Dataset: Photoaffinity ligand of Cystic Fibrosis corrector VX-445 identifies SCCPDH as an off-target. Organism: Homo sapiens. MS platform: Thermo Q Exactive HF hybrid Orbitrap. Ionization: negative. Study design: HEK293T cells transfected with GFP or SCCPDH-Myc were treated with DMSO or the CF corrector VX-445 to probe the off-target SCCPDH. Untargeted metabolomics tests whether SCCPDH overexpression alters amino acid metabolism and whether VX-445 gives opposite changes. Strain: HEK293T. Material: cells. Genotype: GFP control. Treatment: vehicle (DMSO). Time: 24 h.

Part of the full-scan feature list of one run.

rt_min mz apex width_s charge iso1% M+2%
8.34 426.036 2.9e4 4 - - -
8.34 383.015 2.6e4 7 - - -
8.34 417.000 2.4e4 6 - - -
8.34 367.105 9.1e4 4 - - -
8.34 90.010 6.2e4 198 - - -
8.34 273.979 4.5e4 4 - - -
8.34 449.105 3.5e4 3 - - -
8.34 347.053 3.4e4 4 - - -
8.34 311.000 2.6e4 7 - - -
8.34 302.991 2.6e4 9 - - -
8.34 116.928 2.2e5 4 - - -
8.34 102.056 1.1e5 5 - - -
8.34 572.258 1.1e5 4 1 22 -
8.34 308.099 9.2e4 4 - - -
8.34 193.035 8.2e4 4 - - -
8.34 526.119 7.9e4 4 - - -
8.34 238.994 3.2e4 7 - - -
8.34 117.928 2.9e4 5 - - -
8.34 277.973 2.5e4 6 - - -
8.35 229.083 1.3e5 3 1 13 -
8.35 114.055 1.1e5 3 - - -
8.35 185.056 1.0e5 4 - - -
8.35 418.183 2.6e5 3 1 17 -
8.35 293.081 1.8e5 3 1 13 -
8.35 242.052 9.2e4 5 - - -
8.35 145.061 8.7e4 7 - - -
8.35 396.046 4.5e4 3 - - -
8.35 201.135 3.8e4 4 - - -
8.35 165.040 3.1e4 5 - - -
8.35 319.984 2.7e4 4 - - -
8.35 217.012 2.4e4 4 - - -
8.36 195.050 2.2e5 5 - - -
8.36 132.029 1.2e5 1 - - -
8.36 174.955 1.5e5 8 - - -
8.36 414.043 7.1e4 4 1 18 -
8.36 134.017 5.2e4 11 - - -
8.36 146.938 5.1e4 16 - - -
8.36 216.099 5.0e4 4 - - -
8.37 135.029 1.1e5 7 - - -
8.37 409.067 2.8e4 4 - - -
8.37 233.078 1.8e5 4 1 10 -
8.37 138.984 1.4e5 3 - - -
8.37 190.928 6.1e4 17 - - -
8.37 115.003 7.5e4 18 - - -
8.37 319.002 2.5e4 12 - - -
8.40 387.115 4.3e4 9 - - -
8.41 88.040 1.3e5 3 - - -
8.42 168.042 2.2e5 2 - - -
8.44 88.040 1.4e5 6 1 4 -
8.44 106.040 8.1e4 1 - - -
8.44 236.023 1.2e5 6 - - -
8.44 171.006 1.1e5 14 - - -
8.45 88.040 1.4e5 4 - - -
8.48 189.051 1.4e5 1 - - -
8.49 229.067 4.9e4 12 - - -
8.49 91.030 2.6e4 16 - - -
8.51 122.984 3.9e4 9 - - -
8.53 211.006 2.6e4 2 - - -
8.53 421.005 5.3e4 4 - - -
8.53 497.972 3.0e4 3 - - -
8.53 230.007 2.4e4 2 - - -
8.54 378.013 5.6e4 13 - - -
8.54 404.053 2.6e4 7 - - -
8.55 158.925 6.7e4 1 - - -
8.55 595.949 3.5e4 14 - - -
8.55 132.867 1.2e5 14 - - -
8.56 693.927 3.9e4 12 - - -
8.56 136.862 3.1e4 13 - - -
8.57 889.882 3.1e4 8 - - -
8.57 475.989 1.3e5 10 - - -
8.57 671.945 6.3e4 8 - - -
8.58 133.013 1.8e5 3 - - -
8.58 791.905 3.4e4 10 - - -
8.58 573.967 1.2e5 9 1 7 4
8.58 769.922 4.3e4 7 - - -
8.58 444.820 3.8e4 14 - - -
8.58 268.983 2.5e4 7 - - -
8.59 158.925 1.9e5 4 - - -
8.59 98.974 6.7e4 7 - - -
8.59 280.036 1.3e5 10 - - -
8.60 608.837 5.1e4 9 - - -
8.60 867.899 2.7e4 5 - - -
8.60 586.855 6.0e4 6 - - -
8.60 294.928 3.4e4 7 - - -
8.60 885.334 2.8e4 2 - - -
8.60 168.990 2.5e4 23 - - -
8.61 510.859 1.1e5 10 - - -
8.61 320.062 5.5e4 20 - - -
8.61 836.345 2.6e4 5 - - -
8.61 359.050 2.6e4 6 - - -
8.61 196.950 4.3e4 6 - - -
8.62 706.815 3.3e4 6 - - -
8.62 80.963 3.2e4 7 - - -
8.62 488.877 1.3e5 6 - - -
8.62 196.894 1.0e5 12 - - -
8.63 132.867 9.9e4 1 - - -
8.63 259.022 6.6e4 5 - - -
8.63 356.999 3.6e4 8 - - -
8.63 178.884 3.3e4 9 - - -
8.63 542.797 3.0e4 10 - - -
8.63 128.034 1.5e5 2 - - -
8.64 112.985 1.9e5 3 1 3 -
8.64 260.089 2.4e4 6 - - -
8.65 314.905 1.6e5 16 - - -
8.65 412.882 2.1e5 12 - - -
8.65 133.013 1.9e5 2 - - -
8.66 630.819 3.5e4 13 - - -
8.67 445.017 4.9e4 6 - - -
8.67 146.045 8.5e4 4 - - -
8.68 133.013 2.2e5 1 - - -
8.68 106.040 6.0e4 2 - - -
8.68 347.040 1.4e5 6 - - -
8.68 266.968 3.2e4 17 - - -
8.69 174.955 9.8e4 6 - - -
8.69 133.013 2.4e5 1 - - -
8.69 128.034 1.1e5 1 - - -
8.70 132.867 1.1e5 2 - - -
8.70 216.928 9.8e4 34 - - -
8.71 532.841 4.7e4 11 - - -
8.71 198.917 2.9e4 34 - - -
8.72 174.955 1.0e5 2 - - -
8.72 132.867 1.1e5 2 - - -
8.72 313.044 7.7e4 7 1 10 -
8.72 152.002 5.2e4 3 - - -
8.72 411.021 4.0e4 6 - - -
8.73 146.045 7.2e4 32 - - -
8.73 133.013 2.6e5 2 - - -
8.73 434.864 3.5e4 23 - - -
8.73 88.040 3.3e4 7 - - -
8.74 174.955 1.0e5 2 - - -
8.75 128.035 1.1e5 3 - - -
8.75 275.089 9.6e4 5 1 11 -
8.76 132.867 1.1e5 1 - - -
8.76 336.887 3.4e4 25 - - -
8.78 128.035 1.1e5 30 - - -
8.79 174.956 1.1e5 3 1 4 -
8.79 326.989 8.8e4 6 1 8 -
8.80 229.012 2.6e5 7 1 5 -
8.80 132.867 1.2e5 4 - - -
8.81 134.864 7.7e4 38 - - -
8.81 136.862 3.5e4 24 - - -
8.81 219.062 6.6e4 6 - - -
8.82 318.076 2.5e4 5 - - -
8.82 164.956 5.1e4 36 - - -
8.88 246.073 9.2e4 5 1 9 -
8.88 121.040 2.8e4 105 - - -
8.90 321.130 9.9e4 6 - - -
8.90 426.013 6.1e4 5 - - -
8.91 419.107 4.1e4 6 1 17 -
8.91 187.941 3.1e4 76 - - -
8.93 253.050 4.1e4 5 - - -
8.94 273.038 7.2e4 13 - - -
8.94 174.040 6.8e4 9 - - -
8.94 92.996 4.6e4 95 - - -
8.94 187.120 2.7e4 6 - - -
8.96 133.014 2.6e5 2 - - -
8.97 112.985 2.2e5 34 - - -
8.98 134.865 4.5e4 39 - - -
8.99 132.867 1.2e5 14 - - -
8.99 398.026 6.1e4 7 1 10 -
9.01 301.052 2.6e4 6 - - -
9.05 405.092 2.2e5 5 1 12 3
9.06 91.030 2.7e4 34 - - -
9.08 173.104 1.7e5 1 - - -
9.08 194.946 1.3e5 3 - - -
9.11 252.039 6.5e4 8 - - -
9.11 267.072 2.8e4 25 - - -
9.11 93.046 3.6e4 8 - - -
9.12 155.065 7.8e4 8 1 7 -
9.14 131.082 2.3e5 6 - - -
9.14 195.051 1.7e5 12 - - -
9.14 156.077 2.5e4 6 - - -
9.14 241.092 2.5e4 5 - - -
9.15 271.081 2.6e4 5 - - -
9.15 210.028 2.5e5 10 1 5 -
9.15 467.035 2.5e4 7 - - -
9.17 194.946 1.3e5 4 - - -
9.17 229.046 9.8e4 5 1 8 -
9.17 308.006 3.8e4 12 - - -
9.18 280.104 3.7e4 5 - - -
9.19 231.027 6.9e4 6 - - -
9.19 329.987 2.6e4 11 - - -
9.20 195.051 1.2e5 3 - - -
9.20 450.173 6.6e4 5 1 19 -
9.20 405.982 3.2e4 15 - - -
9.20 427.964 2.4e4 12 - - -
9.22 132.867 8.4e4 3 - - -
9.23 176.935 9.6e4 27 - - -
9.23 274.105 4.4e4 5 1 13 -
9.24 89.024 2.6e5 6 - - -
9.26 322.045 1.4e5 7 1 12 -
9.26 112.985 2.0e5 2 - - -
9.26 338.989 2.8e4 6 - - -
9.27 241.012 1.2e5 5 - - -
9.27 420.022 3.1e4 7 - - -
9.27 278.993 2.6e4 7 - - -
9.28 362.051 2.2e5 7 1 11 -
9.29 460.028 2.4e4 7 - - -
9.29 231.931 1.2e5 93 1 4 -
9.30 174.955 1.4e5 31 - - -
9.31 422.088 1.1e5 6 1 18 -
9.31 195.050 1.9e5 4 - - -
9.33 176.935 9.9e4 7 - - -
9.34 356.999 1.1e5 23 1 9 -
9.34 476.958 2.8e4 15 - - -
9.34 112.985 2.2e5 7 1 3 -
9.34 135.029 3.0e4 6 - - -
9.35 194.946 1.7e5 45 - - -
9.35 116.928 6.7e4 74 - - -
9.35 115.003 4.1e4 9 - - -
9.35 213.085 3.7e4 5 - - -
9.35 378.981 2.9e4 14 - - -
9.36 146.101 5.3e4 5 - - -
9.36 111.008 2.8e4 8 - - -
9.38 225.099 3.8e4 6 - - -
9.39 171.006 1.4e5 5 - - -
9.39 132.867 9.8e4 7 - - -
9.39 336.051 3.6e4 4 1 17 -
9.39 489.990 2.6e4 5 - - -
9.40 370.031 2.5e4 5 - - -
9.40 132.867 1.1e5 1 - - -
9.41 392.013 3.3e4 5 - - -
9.42 106.041 7.0e4 3 - - -
9.42 131.082 5.5e4 7 - - -
9.44 371.015 4.4e4 6 - - -
9.48 334.126 4.1e4 5 1 16 -
9.52 258.038 2.5e5 5 1 6 2
9.53 89.024 2.5e5 6 - - -
9.57 136.862 3.4e4 36 - - -
9.58 176.935 8.7e4 30 - - -
9.58 314.906 6.2e4 42 - - -
9.59 549.168 2.7e4 6 1 29 -
9.59 408.162 2.4e4 5 - - -
9.60 784.152 4.3e4 6 - - -
9.60 412.882 4.4e4 29 - - -
9.61 191.019 2.5e5 3 - - -
9.63 89.024 2.4e5 7 - - -
9.63 348.001 2.5e4 5 - - -
9.65 289.033 1.8e5 8 - - -
9.66 132.867 1.2e5 31 - - -
9.66 387.010 3.8e4 12 - - -
9.69 336.887 3.3e4 38 - - -
9.69 434.864 2.9e4 32 - - -
9.76 343.091 6.6e4 7 1 8 -
9.76 133.013 1.8e5 20 - - -
9.77 394.059 3.2e4 7 - - -
9.77 89.024 2.5e5 4 - - -
9.77 134.046 1.5e5 8 - - -
9.77 111.008 3.2e4 11 - - -
9.81 111.008 3.3e4 2 - - -
9.82 112.985 2.1e5 17 - - -
9.83 382.550 4.7e4 10 2 29 -
9.83 409.006 2.5e4 9 - - -
9.87 133.013 1.4e5 8 - - -
9.87 89.024 2.4e5 4 - - -
9.88 275.125 2.3e5 6 1 12 -
9.88 112.985 2.1e5 12 - - -
9.88 373.102 4.7e4 6 1 12 -
9.92 449.153 5.8e4 4 1 16 -
9.93 354.061 1.6e5 5 - - -
9.93 261.109 1.2e5 5 1 12 -
9.95 730.091 5.7e4 6 - - -
9.96 111.008 5.5e4 6 - - -
9.96 858.058 3.3e4 6 - - -
9.97 711.092 5.6e4 4 1 21 -
9.97 662.604 5.3e4 4 - - -
9.97 782.063 3.9e4 6 - - -
9.97 235.003 2.6e4 15 - - -
9.97 285.000 2.5e4 29 - - -
9.97 73.569 8.8e4 6 - - -
9.97 993.659 3.9e4 3 2 88 -
9.97 475.090 3.8e4 7 - - -
9.98 112.936 1.5e5 4 - - -
9.98 711.593 3.4e4 4 - - -
9.98 202.997 2.9e4 49 - - -
9.99 174.955 2.2e5 39 - - -
10.00 133.013 1.5e5 2 - - -
10.00 111.008 6.4e4 5 - - -
10.01 89.024 2.6e5 13 - - -
10.01 290.968 3.2e4 6 - - -
10.02 134.046 7.5e4 10 - - -
10.03 133.013 1.9e5 4 - - -
10.03 195.050 1.6e5 34 - - -
10.03 884.171 1.0e5 4 1 33 -
10.03 267.010 2.4e4 14 - - -
10.03 222.059 3.8e4 5 - - -
10.04 133.013 1.8e5 2 - - -
10.04 443.128 5.5e4 5 - - -
10.04 134.027 4.6e4 6 - - -
10.04 222.057 2.8e4 6 - - -
10.04 319.043 9.6e4 6 - - -
10.04 192.023 5.8e4 23 - - -
10.04 465.109 3.1e4 5 - - -
10.05 90.010 5.9e4 107 - - -
10.05 341.019 5.5e4 9 - - -
10.06 111.008 6.2e4 2 - - -
10.07 243.042 8.3e4 8 - - -
10.07 481.090 4.0e4 5 - - -
10.08 438.995 2.8e4 8 - - -
10.08 158.978 8.1e4 36 - - -
10.08 356.999 5.7e4 9 - - -
10.09 133.013 1.4e5 2 - - -
10.09 112.985 2.0e5 5 - - -
10.09 170.987 2.6e4 97 - - -
10.10 223.056 9.7e4 2 - - -
10.10 116.025 2.6e4 109 - - -
10.10 111.008 5.9e4 4 - - -
10.11 195.050 9.7e4 1 - - -
10.12 133.013 1.1e5 11 - - -
10.13 132.867 6.4e4 3 - - -
10.14 104.025 3.9e4 124 - - -
10.14 93.009 2.6e4 121 - - -
10.15 194.946 8.2e4 2 - - -
10.16 111.008 4.7e4 8 - - -
10.16 207.044 2.6e4 7 - - -
10.17 106.040 7.9e4 1 - - -
10.17 134.046 7.6e4 11 - - -
10.18 412.882 2.4e4 11 - - -
10.19 314.906 3.7e4 12 - - -
10.20 533.106 8.4e4 6 1 16 -
10.22 134.865 3.7e4 14 - - -
10.22 338.067 3.7e4 5 - - -
10.23 132.867 1.0e5 9 - - -
10.23 216.928 5.0e4 11 - - -
10.24 134.864 5.7e4 13 - - -
10.24 136.862 2.8e4 13 - - -
10.24 164.956 3.9e4 12 - - -
10.25 445.053 3.0e4 5 - - -
10.26 194.946 8.0e4 2 - - -
10.28 96.960 9.5e4 10 - - -
10.28 558.065 3.6e4 6 - - -
10.30 132.867 8.2e4 3 - - -
10.30 130.983 2.4e5 1 - - -
10.30 132.980 4.9e4 1 - - -
10.33 164.944 8.9e4 3 - - -
10.33 134.046 7.4e4 11 - - -
10.33 304.909 4.9e4 7 - - -
10.33 175.968 4.9e4 6 1 17 19
10.34 262.930 8.5e4 4 1 23 57
10.34 274.963 5.4e4 2 - - -
10.34 235.926 4.7e4 5 - - -
10.34 289.949 1.2e5 4 1 30 34
10.34 102.988 6.4e4 4 - - -
10.34 502.917 4.8e4 4 - - -
10.34 340.946 2.6e4 5 - - -
10.35 174.955 2.6e5 20 - - -
10.35 278.925 6.7e4 10 - - -
10.35 392.905 2.8e4 7 - - -
10.35 180.973 2.5e4 12 - - -
10.35 614.901 2.4e4 3 - - -
10.36 500.920 1.0e5 4 1 52 -
10.36 226.966 4.9e4 9 - - -
10.36 244.964 2.8e4 7 - - -
10.36 742.801 2.6e4 5 2 71 -
10.36 503.918 2.4e4 3 - - -
10.36 164.944 1.2e5 8 1 14 -
10.36 102.988 7.1e4 7 - - -
10.36 148.949 4.9e4 10 - - -
10.37 210.950 1.4e5 10 - - -
10.37 276.954 5.4e4 6 - - -
10.37 288.936 5.1e4 8 1 19 -
10.37 192.939 4.3e4 10 - - -
10.37 89.024 2.3e5 4 - - -
10.37 116.985 1.1e5 2 - - -
10.37 389.938 3.4e4 6 - - -
10.37 173.925 3.1e4 6 - - -
10.37 275.957 8.4e4 7 - - -
10.38 212.947 2.4e4 7 - - -
10.38 388.937 1.4e5 6 - - -
10.38 166.932 4.7e4 1 - - -
10.38 394.012 3.4e4 6 2 81 -
10.38 280.922 2.9e4 7 - - -
10.39 370.508 8.1e4 4 2 44 -
10.39 336.521 1.9e5 5 2 36 -
10.39 404.496 5.6e4 4 - - -
10.39 120.954 3.5e4 10 - - -
10.39 362.507 3.4e4 4 - - -
10.39 651.549 2.7e4 4 - - -
10.39 162.980 2.4e4 7 - - -
10.40 98.956 1.7e5 2 - - -
10.40 131.984 1.3e5 5 1 15 -
10.40 788.031 6.4e4 6 1 48 37
10.40 618.061 5.5e4 4 - - -
10.40 100.933 4.0e4 7 - - -
10.40 685.034 2.5e4 2 2 63 -
10.40 393.511 8.1e4 4 - - -
10.40 165.935 7.7e4 4 - - -
10.40 405.495 3.9e4 2 - - -
10.40 427.498 3.5e4 3 2 63 -
10.40 337.520 2.9e4 3 - - -
10.40 677.029 2.8e4 4 - - -
10.40 430.476 2.7e4 4 - - -
10.41 617.060 1.9e5 4 2 47 -
10.41 115.989 1.2e5 1 - - -
10.41 106.041 1.1e5 1 - - -
10.41 136.939 7.8e4 5 - - -
10.41 116.928 6.8e4 40 - - -
10.41 120.944 3.6e4 5 - - -
10.41 262.912 3.2e4 5 - - -
10.41 151.521 2.9e4 6 - - -
